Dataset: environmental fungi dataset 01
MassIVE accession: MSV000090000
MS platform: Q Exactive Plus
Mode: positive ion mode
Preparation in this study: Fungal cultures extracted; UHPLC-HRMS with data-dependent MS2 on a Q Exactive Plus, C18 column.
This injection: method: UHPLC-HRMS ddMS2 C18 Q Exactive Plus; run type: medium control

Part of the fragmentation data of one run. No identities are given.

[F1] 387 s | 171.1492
55.0551 77
72.0452 547
83.0862 122
89.0716 635
93.0580 36
94.0611 31
100.1126 40
171.1494 999

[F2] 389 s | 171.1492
55.0551 105
72.0452 574
83.0863 98
89.0716 604
92.0502 30
93.0579 31
94.0612 38
100.1126 69
171.1493 999

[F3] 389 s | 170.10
65.0394 11
92.0501 126
93.0579 205
128.9509 25
146.9614 22
153.0696 12
170.0966 999

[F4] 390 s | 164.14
72.9380 115
90.9484 62
108.9582 10
113.9641 225
131.9744 144
135.1046 93
149.1204 46
154.9904 18
164.1436 999

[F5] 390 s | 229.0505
58.1971 63
67.5672 57
97.1663 50
114.3019 49
229.0505 999

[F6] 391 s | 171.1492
55.0551 93
72.0452 618
83.0863 132
89.0716 634
93.0532 34
93.0580 39
94.0612 31
100.1126 47
171.1493 999

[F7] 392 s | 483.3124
54.0385 38
159.0089 153
269.0827 29
358.8245 35
483.3109 999

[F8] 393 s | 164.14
72.9379 136
90.9483 64
113.9641 214
131.9744 155
135.1046 95
149.1202 43
154.9899 9
164.1436 999

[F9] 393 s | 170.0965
65.0394 11
92.0501 129
93.0579 223
128.9507 25
146.9612 26
153.0696 9
170.0965 999

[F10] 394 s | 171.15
55.0551 94
66.0825 46
72.0452 496
83.0863 134
89.0716 554
93.0579 29
94.0612 60
100.1127 63
171.1493 999

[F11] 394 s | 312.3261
57.0707 852
67.0889 171
71.0863 999
85.1019 563
88.0764 101
99.1172 76
118.9021 57
312.3252 562

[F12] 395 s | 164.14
65.9573 33
72.9379 105
90.9482 53
113.9641 198
131.9745 125
135.1044 84
149.1201 40
164.1436 999
